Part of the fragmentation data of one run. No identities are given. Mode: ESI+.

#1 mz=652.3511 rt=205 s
| m/z | rel. int. |
|---|---|
| 88.1125 | 21 |
| 250.1844 | 1 |
| 261.1116 | 2 |
| 261.1244 | 1 |
| 426.3387 | 2 |
| 548.2224 | 2 |
| 590.2249 | 1 |
| 652.3516 | 100 |

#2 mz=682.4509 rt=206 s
| m/z | rel. int. |
|---|---|
| 59.0627 | 6 |
| 88.1117 | 12 |
| 113.0979 | 12 |
| 119.0892 | 24 |
| 133.0658 | 14 |
| 235.1454 | 6 |
| 237.1603 | 32 |
| 279.1274 | 7 |
| 307.1147 | 14 |
| 531.2629 | 100 |
| 553.4329 | 19 |
| 619.4232 | 21 |
| 637.2984 | 31 |
| 637.3518 | 16 |
| 665.2918 | 24 |
| 665.3206 | 58 |
| 665.3431 | 73 |

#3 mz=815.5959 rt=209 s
| m/z | rel. int. |
|---|---|
| 184.0738 | 3 |
| 413.2635 | 100 |
| 425.3227 | 18 |
| 797.5407 | 2 |

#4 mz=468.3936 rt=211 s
| m/z | rel. int. |
|---|---|
| 88.1131 | 5 |
| 89.0609 | 7 |
| 133.0852 | 10 |
| 177.1110 | 3 |
| 283.1734 | 52 |
| 348.2590 | 4 |
| 349.2638 | 4 |
| 392.2875 | 3 |
| 393.3694 | 8 |
| 408.2775 | 5 |
| 415.3521 | 6 |
| 433.3634 | 7 |
| 433.3998 | 16 |
| 451.2121 | 4 |
| 451.3615 | 16 |
| 451.3846 | 4 |
| 451.4140 | 10 |
| 468.3881 | 100 |

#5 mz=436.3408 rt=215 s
| m/z | rel. int. |
|---|---|
| 71.0895 | 2 |
| 88.1146 | 1 |
| 113.1321 | 3 |
| 133.0874 | 1 |
| 149.0234 | 45 |
| 167.0328 | 9 |
| 223.1540 | 1 |
| 261.1454 | 4 |
| 279.1610 | 6 |
| 391.2831 | 57 |
| 418.3787 | 2 |
| 419.3449 | 1 |
| 419.3733 | 10 |
| 436.3381 | 100 |

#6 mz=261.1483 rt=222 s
| m/z | rel. int. |
|---|---|
| 98.9764 | 100 |
| 99.9809 | 14 |
| 102.1296 | 10 |
| 139.9996 | 24 |
| 140.0118 | 7 |
| 141.0037 | 18 |
| 141.0131 | 2 |
| 158.9979 | 34 |
| 159.0353 | 19 |
| 159.9698 | 10 |
| 159.9993 | 8 |
| 160.0379 | 25 |
| 200.0568 | 11 |
| 201.0262 | 6 |
| 201.0652 | 3 |
| 208.0942 | 9 |

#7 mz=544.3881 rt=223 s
| m/z | rel. int. |
|---|---|
| 88.1136 | 23 |
| 154.0964 | 2 |
| 167.9946 | 2 |
| 224.0224 | 2 |
| 227.0779 | 3 |
| 414.2747 | 3 |
| 509.3440 | 2 |
| 526.7354 | 2 |
| 544.3877 | 100 |

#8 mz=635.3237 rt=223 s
| m/z | rel. int. |
|---|---|
| 163.1087 | 2 |
| 215.1437 | 1 |
| 219.1725 | 5 |
| 223.0498 | 2 |
| 241.1947 | 2 |
| 271.2011 | 2 |
| 279.1096 | 1 |
| 297.1245 | 1 |
| 335.1745 | 1 |
| 361.0937 | 3 |
| 411.0799 | 2 |
| 417.1501 | 1 |
| 467.1440 | 6 |
| 523.2015 | 16 |
| 573.1808 | 1 |
| 579.2596 | 22 |
| 626.9686 | 1 |
| 635.3217 | 100 |

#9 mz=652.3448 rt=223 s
| m/z | rel. int. |
|---|---|
| 219.1712 | 2 |
| 467.1386 | 5 |
| 523.1953 | 11 |
| 579.2635 | 14 |
| 635.3230 | 100 |
| 652.3516 | 15 |

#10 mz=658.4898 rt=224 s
| m/z | rel. int. |
|---|---|
| 133.0668 | 3 |
| 133.0874 | 1 |
| 177.0905 | 23 |
| 221.1114 | 1 |
| 267.1559 | 1 |
| 268.1970 | 2 |
| 318.1914 | 1 |
| 459.2569 | 7 |
| 473.2437 | 2 |
| 595.4157 | 1 |
| 598.4043 | 1 |
| 598.4252 | 2 |
| 598.4436 | 1 |
| 623.4026 | 1 |
| 641.3819 | 3 |
| 641.4948 | 1 |
| 656.3569 | 1 |
| 658.4867 | 100 |

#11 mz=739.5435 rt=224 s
| m/z | rel. int. |
|---|---|
| 349.2636 | 3 |
| 413.2659 | 100 |
| 619.3900 | 2 |
| 739.5472 | 19 |

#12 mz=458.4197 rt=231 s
| m/z | rel. int. |
|---|---|
| 88.1134 | 100 |
| 137.1584 | 3 |
| 173.0433 | 4 |
| 285.1636 | 2 |
| 286.1703 | 13 |
| 398.2963 | 64 |
| 441.3142 | 4 |
| 458.4203 | 83 |

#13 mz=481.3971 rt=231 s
| m/z | rel. int. |
|---|---|
| 88.1131 | 49 |
| 89.1159 | 22 |
| 90.0726 | 3 |
| 90.1108 | 2 |
| 90.1183 | 5 |
| 149.0226 | 2 |
| 298.0854 | 2 |
| 327.2916 | 21 |
| 327.3058 | 5 |
| 330.2680 | 14 |
| 394.2491 | 2 |
| 404.3697 | 4 |
| 413.2517 | 18 |
| 413.2729 | 17 |
| 446.3363 | 2 |
| 464.2331 | 2 |
| 464.3370 | 9 |
| 481.3914 | 100 |

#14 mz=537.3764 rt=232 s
| m/z | rel. int. |
|---|---|
| 88.1141 | 6 |
| 111.0440 | 4 |
| 129.0540 | 12 |
| 147.0669 | 7 |
| 239.2400 | 13 |
| 257.2460 | 5 |
| 281.0482 | 2 |
| 367.2903 | 7 |
| 385.2929 | 79 |
| 403.3046 | 81 |
| 442.1122 | 2 |
| 477.2630 | 4 |
| 493.8560 | 7 |
| 501.4488 | 6 |
| 519.3760 | 6 |
| 519.4424 | 2 |
| 520.4336 | 5 |
| 537.3818 | 100 |

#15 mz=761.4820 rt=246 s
| m/z | rel. int. |
|---|---|
| 179.1060 | 5 |
| 219.1740 | 88 |
| 688.3928 | 3 |
| 744.4529 | 11 |
| 761.4811 | 100 |

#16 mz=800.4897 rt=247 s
| m/z | rel. int. |
|---|---|
| 59.0637 | 4 |
| 149.0231 | 16 |
| 150.0258 | 6 |
| 167.0339 | 4 |
| 184.0723 | 8 |
| 261.1510 | 4 |
| 279.1575 | 4 |
| 280.1600 | 4 |
| 391.2838 | 32 |
| 392.2868 | 49 |
| 393.2895 | 32 |
| 409.3194 | 7 |
| 410.3322 | 5 |
| 413.2699 | 8 |
| 414.2696 | 8 |
| 782.5432 | 4 |
| 782.5760 | 9 |
| 800.4914 | 100 |

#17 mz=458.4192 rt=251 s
| m/z | rel. int. |
|---|---|
| 88.1129 | 100 |
| 155.0307 | 5 |
| 156.0378 | 2 |
| 173.0426 | 9 |
| 285.1679 | 7 |
| 286.1737 | 5 |
| 325.2928 | 2 |
| 397.2920 | 8 |
| 398.2954 | 54 |
| 398.3287 | 4 |
| 405.3777 | 5 |
| 416.3032 | 6 |
| 423.3749 | 6 |
| 423.3968 | 3 |
| 441.3288 | 7 |
| 441.3781 | 9 |
| 458.4199 | 86 |

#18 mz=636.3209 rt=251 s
| m/z | rel. int. |
|---|---|
| 533.2164 | 2 |
| 563.2316 | 4 |
| 589.2812 | 11 |
| 619.2937 | 100 |
| 636.3205 | 14 |

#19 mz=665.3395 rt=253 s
| m/z | rel. int. |
|---|---|
| 119.0848 | 15 |
| 133.0645 | 14 |
| 235.1458 | 6 |
| 237.1633 | 21 |
| 249.1256 | 2 |
| 279.1219 | 10 |
| 291.1237 | 1 |
| 307.1157 | 5 |
| 411.1833 | 15 |
| 413.1842 | 2 |
| 429.1932 | 3 |
| 441.1867 | 8 |
| 531.2501 | 3 |
| 531.2760 | 3 |
| 545.2483 | 8 |
| 603.4313 | 6 |
| 630.5392 | 1 |
| 665.3447 | 100 |

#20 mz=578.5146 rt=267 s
| m/z | rel. int. |
|---|---|
| 279.2320 | 3 |
| 307.2583 | 2 |
| 360.3221 | 2 |
| 449.3673 | 2 |
| 518.3045 | 4 |
| 525.4651 | 9 |
| 543.4761 | 21 |
| 561.4838 | 100 |
| 578.5119 | 50 |

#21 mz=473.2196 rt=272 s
| m/z | rel. int. |
|---|---|
| 147.0204 | 13 |
| 147.1161 | 5 |
| 165.0306 | 5 |
| 210.9914 | 4 |
| 229.0018 | 5 |
| 305.0332 | 6 |
| 361.0951 | 12 |
| 413.2652 | 2 |
| 417.1581 | 100 |
| 473.2203 | 47 |

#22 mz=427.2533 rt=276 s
| m/z | rel. int. |
|---|---|
| 88.1137 | 14 |
| 162.9666 | 1 |
| 164.9850 | 9 |
| 179.0007 | 26 |
| 194.9926 | 1 |
| 243.0288 | 1 |
| 247.0606 | 11 |
| 261.0823 | 3 |
| 263.0722 | 1 |
| 329.1318 | 1 |
| 329.1454 | 5 |
| 410.3845 | 3 |
| 410.4066 | 3 |
| 410.4399 | 2 |
| 427.2515 | 100 |

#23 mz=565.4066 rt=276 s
| m/z | rel. int. |
|---|---|
| 159.0783 | 2 |
| 215.1440 | 3 |
| 223.0533 | 20 |
| 271.2031 | 5 |
| 279.1148 | 15 |
| 297.1246 | 5 |
| 335.1740 | 9 |
| 397.0657 | 7 |
| 413.3263 | 22 |
| 431.3068 | 2 |
| 431.3366 | 11 |
| 453.1228 | 26 |
| 509.1826 | 100 |
| 547.3972 | 7 |
| 565.4074 | 16 |

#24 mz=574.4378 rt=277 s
| m/z | rel. int. |
|---|---|
| 101.1050 | 1 |
| 102.1278 | 34 |
| 271.2071 | 4 |
| 361.1969 | 3 |
| 369.3500 | 4 |
| 437.4422 | 11 |
| 501.2585 | 4 |
| 501.2808 | 4 |
| 501.2965 | 4 |
| 539.4371 | 9 |
| 557.3043 | 9 |
| 557.3320 | 25 |
| 557.4604 | 19 |
| 574.4394 | 100 |

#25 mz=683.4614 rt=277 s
| m/z | rel. int. |
|---|---|
| 336.1806 | 3 |
| 454.1263 | 3 |
| 455.1258 | 3 |
| 500.4411 | 5 |
| 509.1871 | 3 |
| 510.1859 | 12 |
| 511.1897 | 17 |
| 566.2505 | 6 |
| 567.2535 | 17 |
| 621.3113 | 3 |
| 622.3115 | 18 |
| 623.3157 | 100 |
| 624.4338 | 9 |

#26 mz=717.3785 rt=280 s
| m/z | rel. int. |
|---|---|
| 97.0773 | 33 |
| 184.0734 | 77 |
| 621.2993 | 4 |
| 621.3408 | 2 |
| 643.2948 | 15 |
| 659.2676 | 5 |
| 681.5402 | 4 |
| 699.5036 | 2 |
| 715.1092 | 2 |
| 717.3775 | 100 |

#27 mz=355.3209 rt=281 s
| m/z | rel. int. |
|---|---|
| 55.0579 | 3 |
| 71.0848 | 4 |
| 83.0886 | 7 |
| 85.1052 | 6 |
| 95.0882 | 5 |
| 97.1053 | 5 |
| 109.0997 | 3 |
| 149.1338 | 4 |
| 165.1687 | 3 |
| 265.2548 | 4 |
| 267.2656 | 15 |
| 283.2654 | 3 |
| 295.1956 | 5 |
| 303.3026 | 9 |
| 321.3127 | 18 |
| 337.3120 | 100 |
| 338.3408 | 81 |
| 355.3253 | 30 |

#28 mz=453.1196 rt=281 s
| m/z | rel. int. |
|---|---|
| 129.0041 | 1 |
| 141.0700 | 2 |
| 143.0872 | 2 |
| 159.0766 | 2 |
| 175.0168 | 2 |
| 177.0455 | 1 |
| 205.0376 | 3 |
| 211.0484 | 2 |
| 223.0512 | 21 |
| 239.0468 | 1 |
| 239.0585 | 1 |
| 241.0649 | 2 |
| 279.1161 | 4 |
| 297.1247 | 7 |
| 303.0191 | 1 |
| 323.2209 | 1 |
| 397.0610 | 16 |
| 453.1222 | 100 |

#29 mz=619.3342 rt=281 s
| m/z | rel. int. |
|---|---|
| 473.2907 | 92 |
| 560.1695 | 100 |

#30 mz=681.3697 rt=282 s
| m/z | rel. int. |
|---|---|
| 215.1438 | 3 |
| 223.0526 | 6 |
| 271.2067 | 8 |
| 279.1158 | 9 |
| 335.1778 | 16 |
| 397.0594 | 3 |
| 453.1230 | 13 |
| 509.1843 | 42 |
| 565.2468 | 49 |
| 621.3073 | 100 |
| 622.3196 | 4 |
| 681.3717 | 12 |

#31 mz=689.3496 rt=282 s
| m/z | rel. int. |
|---|---|
| 69.0471 | 12 |
| 184.0740 | 4 |
| 453.1324 | 1 |
| 504.3054 | 1 |
| 509.1831 | 4 |
| 565.2451 | 1 |
| 621.3115 | 5 |
| 627.3092 | 1 |
| 628.3134 | 4 |
| 629.3248 | 21 |
| 647.3314 | 1 |
| 687.1900 | 1 |
| 689.3443 | 100 |

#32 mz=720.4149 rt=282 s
| m/z | rel. int. |
|---|---|
| 83.0873 | 1 |
| 100.1136 | 10 |
| 184.0728 | 8 |
| 185.0759 | 1 |
| 509.1820 | 1 |
| 621.3053 | 10 |
| 702.5575 | 1 |
| 718.1063 | 1 |
| 720.4114 | 100 |

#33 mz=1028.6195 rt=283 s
| m/z | rel. int. |
|---|---|
| 391.2830 | 2 |
| 509.1852 | 5 |
| 565.2462 | 8 |
| 621.3080 | 100 |
| 638.3346 | 36 |
| 1028.6050 | 12 |

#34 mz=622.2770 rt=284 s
| m/z | rel. int. |
|---|---|
| 215.1437 | 5 |
| 223.0524 | 18 |
| 224.0554 | 10 |
| 271.2064 | 10 |
| 272.2097 | 13 |
| 279.1151 | 16 |
| 280.1186 | 14 |
| 335.1781 | 14 |
| 336.1816 | 19 |
| 397.0609 | 5 |
| 398.0641 | 5 |
| 434.1573 | 6 |
| 453.1231 | 18 |
| 454.1266 | 32 |
| 509.1855 | 40 |
| 510.1884 | 100 |
| 565.2479 | 14 |
| 566.2505 | 82 |

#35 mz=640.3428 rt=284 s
| m/z | rel. int. |
|---|---|
| 223.0526 | 2 |
| 224.0555 | 2 |
| 272.2090 | 2 |
| 279.1150 | 2 |
| 280.1187 | 3 |
| 335.1771 | 2 |
| 336.1814 | 3 |
| 337.1832 | 3 |
| 454.1264 | 4 |
| 455.1289 | 5 |
| 509.1860 | 2 |
| 510.1884 | 13 |
| 511.1915 | 23 |
| 566.2502 | 6 |
| 567.2540 | 24 |
| 622.3121 | 5 |
| 623.3141 | 100 |
| 640.3416 | 18 |

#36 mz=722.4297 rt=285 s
| m/z | rel. int. |
|---|---|
| 60.0836 | 1 |
| 101.1086 | 1 |
| 102.1288 | 37 |
| 509.1840 | 1 |
| 621.3063 | 12 |
| 720.1185 | 1 |
| 722.4256 | 100 |

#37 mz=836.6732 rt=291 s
| m/z | rel. int. |
|---|---|
| 165.0907 | 74 |
| 184.0717 | 4 |
| 205.1205 | 2 |
| 219.1748 | 3 |
| 220.1737 | 2 |
| 361.2733 | 2 |
| 382.1585 | 3 |
| 383.1661 | 2 |
| 429.3721 | 100 |
| 446.3997 | 17 |
| 545.2650 | 2 |
| 763.4404 | 6 |
| 801.5083 | 3 |
| 818.5828 | 4 |
| 819.5090 | 22 |
| 836.6716 | 95 |

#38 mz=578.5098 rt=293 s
| m/z | rel. int. |
|---|---|
| 133.0961 | 3 |
| 147.1218 | 2 |
| 245.2366 | 6 |
| 293.2618 | 4 |
| 307.2655 | 6 |
| 321.2807 | 6 |
| 391.3565 | 3 |
| 419.3924 | 5 |
| 431.3943 | 4 |
| 445.4182 | 3 |
| 463.3758 | 3 |
| 507.4493 | 6 |
| 525.4635 | 37 |
| 543.4710 | 55 |
| 543.5086 | 2 |
| 561.4601 | 20 |
| 561.4864 | 100 |
| 578.5122 | 92 |

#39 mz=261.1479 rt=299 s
| m/z | rel. int. |
|---|---|
| 82.9978 | 10 |
| 88.1127 | 20 |
| 98.9764 | 100 |
| 99.9806 | 29 |
| 137.0672 | 6 |
| 140.0033 | 19 |
| 141.0036 | 17 |
| 159.0051 | 10 |
| 159.0315 | 43 |
| 159.9978 | 13 |
| 160.0363 | 20 |
| 201.0621 | 22 |

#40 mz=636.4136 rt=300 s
| m/z | rel. int. |
|---|---|
| 88.1136 | 5 |
| 225.0332 | 3 |
| 253.1981 | 2 |
| 257.1880 | 5 |
| 281.0937 | 3 |
| 281.1375 | 3 |
| 337.1667 | 3 |
| 507.1696 | 7 |
| 563.2222 | 10 |
| 619.2889 | 100 |

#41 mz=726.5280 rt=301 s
| m/z | rel. int. |
|---|---|
| 74.0982 | 2 |
| 88.1141 | 8 |
| 125.0072 | 6 |
| 184.0724 | 100 |
| 185.0728 | 12 |
| 335.1370 | 6 |
| 336.1246 | 6 |
| 414.2571 | 5 |
| 514.4560 | 19 |
| 515.4521 | 2 |
| 638.4513 | 18 |
| 685.2286 | 12 |
| 695.0139 | 3 |
| 695.5189 | 9 |
| 697.5204 | 59 |
| 698.4987 | 3 |
| 698.5222 | 14 |

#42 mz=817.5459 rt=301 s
| m/z | rel. int. |
|---|---|
| 163.1111 | 5 |
| 179.1063 | 9 |
| 219.1740 | 23 |
| 308.1251 | 2 |
| 346.1749 | 1 |
| 364.1831 | 5 |
| 470.2264 | 13 |
| 503.2895 | 2 |
| 526.2910 | 10 |
| 576.2693 | 4 |
| 582.3478 | 5 |
| 632.3354 | 12 |
| 688.3914 | 42 |
| 713.4849 | 4 |
| 744.4516 | 23 |
| 757.5336 | 2 |
| 800.5170 | 21 |
| 817.5442 | 100 |

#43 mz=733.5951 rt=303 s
| m/z | rel. int. |
|---|---|
| 184.0734 | 28 |
| 675.5419 | 100 |
| 733.5943 | 17 |

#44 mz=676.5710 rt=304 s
| m/z | rel. int. |
|---|---|
| 86.0973 | 2 |
| 124.9995 | 5 |
| 184.0719 | 100 |
| 185.0754 | 40 |
| 658.5320 | 9 |
| 674.3840 | 3 |

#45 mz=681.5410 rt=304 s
| m/z | rel. int. |
|---|---|
| 335.1704 | 1 |
| 468.4747 | 2 |
| 474.4618 | 1 |
| 474.4778 | 1 |
| 492.4729 | 1 |
| 498.4858 | 14 |
| 509.1818 | 3 |
| 565.2457 | 3 |
| 621.3082 | 11 |
| 622.4727 | 31 |
| 639.3259 | 1 |
| 681.5479 | 100 |

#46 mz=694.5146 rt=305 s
| m/z | rel. int. |
|---|---|
| 184.0713 | 1 |
| 280.2646 | 1 |
| 346.0022 | 1 |
| 448.7878 | 2 |
| 474.4648 | 5 |
| 475.4633 | 1 |
| 492.4771 | 5 |
| 493.4849 | 1 |
| 579.5324 | 20 |
| 624.4163 | 1 |
| 654.4127 | 2 |
| 654.4336 | 1 |
| 664.9722 | 5 |
| 665.4813 | 2 |
| 677.5099 | 1 |
| 694.5145 | 100 |

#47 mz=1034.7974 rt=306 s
| m/z | rel. int. |
|---|---|
| 413.2654 | 4 |
| 414.2664 | 3 |
| 514.4587 | 6 |
| 638.4445 | 13 |
| 643.2969 | 5 |
| 644.2997 | 6 |
| 697.5219 | 100 |
| 698.5289 | 10 |
| 1034.7855 | 63 |

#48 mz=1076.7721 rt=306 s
| m/z | rel. int. |
|---|---|
| 86.1002 | 3 |
| 455.3093 | 12 |
| 456.3032 | 16 |
| 515.4559 | 5 |
| 638.4563 | 15 |
| 643.2690 | 3 |
| 644.2831 | 5 |
| 644.3028 | 11 |
| 697.5211 | 100 |
| 698.5186 | 26 |
| 723.5243 | 5 |
| 976.1856 | 5 |
| 1035.3578 | 3 |
| 1045.3000 | 6 |
| 1045.6560 | 3 |
| 1045.7610 | 6 |
| 1059.7030 | 4 |
| 1076.7622 | 87 |

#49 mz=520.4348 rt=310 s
| m/z | rel. int. |
|---|---|
| 88.1130 | 71 |
| 102.1265 | 6 |
| 133.0892 | 2 |
| 239.2372 | 5 |
| 350.2188 | 3 |
| 351.2831 | 33 |
| 363.1732 | 3 |
| 369.3009 | 23 |
| 414.2712 | 5 |
| 437.2411 | 2 |
| 503.3069 | 24 |
| 503.3800 | 20 |
| 520.4385 | 100 |

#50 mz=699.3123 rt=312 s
| m/z | rel. int. |
|---|---|
| 184.0721 | 100 |
| 516.4580 | 23 |
| 516.4804 | 36 |
| 638.4277 | 11 |
| 638.4473 | 4 |
| 639.1514 | 10 |
| 640.4481 | 41 |
| 640.4777 | 32 |
| 675.5356 | 35 |
| 675.5576 | 7 |
| 682.3847 | 18 |
| 682.4129 | 7 |
| 697.5169 | 23 |
| 697.5462 | 8 |
| 699.3030 | 15 |

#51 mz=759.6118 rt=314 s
| m/z | rel. int. |
|---|---|
| 184.0726 | 24 |
| 701.5552 | 100 |
| 759.6082 | 18 |

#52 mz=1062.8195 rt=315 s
| m/z | rel. int. |
|---|---|
| 184.0727 | 12 |
| 413.2628 | 3 |
| 540.4722 | 3 |
| 664.4695 | 12 |
| 699.5352 | 4 |
| 700.5540 | 2 |
| 701.5564 | 100 |
| 702.5643 | 7 |
| 723.5399 | 79 |
| 724.5403 | 15 |
| 725.5412 | 4 |
| 1062.8143 | 86 |

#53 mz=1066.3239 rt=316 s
| m/z | rel. int. |
|---|---|
| 165.0896 | 4 |
| 429.3705 | 2 |
| 540.4638 | 3 |
| 648.4944 | 2 |
| 664.4726 | 11 |
| 665.4407 | 2 |
| 665.4685 | 3 |
| 707.5696 | 19 |
| 708.5607 | 5 |
| 708.5985 | 2 |
| 723.5384 | 64 |
| 724.5438 | 34 |
| 725.5342 | 4 |
| 1004.4798 | 3 |
| 1004.5285 | 4 |
| 1049.6632 | 2 |
| 1049.6982 | 2 |
| 1066.3232 | 100 |

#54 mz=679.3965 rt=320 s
| m/z | rel. int. |
|---|---|
| 59.0629 | 6 |
| 184.0720 | 19 |
| 185.0778 | 6 |
| 186.0772 | 3 |
| 619.1833 | 1 |
| 621.3404 | 5 |
| 677.2181 | 1 |
| 677.2650 | 1 |
| 679.3904 | 100 |

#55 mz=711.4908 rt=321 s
| m/z | rel. int. |
|---|---|
| 59.0637 | 7 |
| 528.4745 | 12 |
| 652.4681 | 21 |
| 709.2281 | 1 |
| 711.5004 | 100 |

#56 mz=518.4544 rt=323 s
| m/z | rel. int. |
|---|---|
| 88.0770 | 1 |
| 88.1139 | 34 |
| 100.1154 | 1 |
| 167.0690 | 1 |
| 264.2757 | 1 |
| 431.3522 | 17 |
| 483.2643 | 1 |
| 518.4532 | 100 |

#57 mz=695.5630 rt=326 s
| m/z | rel. int. |
|---|---|
| 184.0721 | 1 |
| 482.4832 | 1 |
| 482.4966 | 1 |
| 488.4882 | 1 |
| 506.4955 | 1 |
| 512.5013 | 11 |
| 580.5320 | 10 |
| 594.4871 | 1 |
| 636.4905 | 27 |
| 695.5601 | 100 |

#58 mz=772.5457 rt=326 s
| m/z | rel. int. |
|---|---|
| 184.0734 | 11 |
| 529.4761 | 1 |
| 631.5222 | 1 |
| 652.4540 | 1 |
| 652.4897 | 1 |
| 653.4632 | 3 |
| 653.4948 | 1 |
| 689.5782 | 1 |
| 711.5410 | 2 |
| 712.5449 | 18 |
| 749.5523 | 2 |
| 772.5475 | 100 |

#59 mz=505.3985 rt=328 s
| m/z | rel. int. |
|---|---|
| 59.0637 | 47 |
| 115.0850 | 1 |
| 422.2410 | 1 |
| 505.3979 | 100 |

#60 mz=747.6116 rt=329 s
| m/z | rel. int. |
|---|---|
| 184.0744 | 100 |
| 682.4843 | 7 |
| 683.4696 | 5 |
| 689.5576 | 59 |
| 693.4352 | 2 |
| 693.4694 | 3 |
| 729.5694 | 2 |
| 729.5914 | 13 |
| 730.5286 | 3 |
| 730.6026 | 2 |
| 741.5577 | 19 |
| 742.5536 | 21 |
| 743.5638 | 9 |

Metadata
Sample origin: Homo sapiens
Material: plasma
Treatment: rest
Clinical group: scleroderma with PAH
Method: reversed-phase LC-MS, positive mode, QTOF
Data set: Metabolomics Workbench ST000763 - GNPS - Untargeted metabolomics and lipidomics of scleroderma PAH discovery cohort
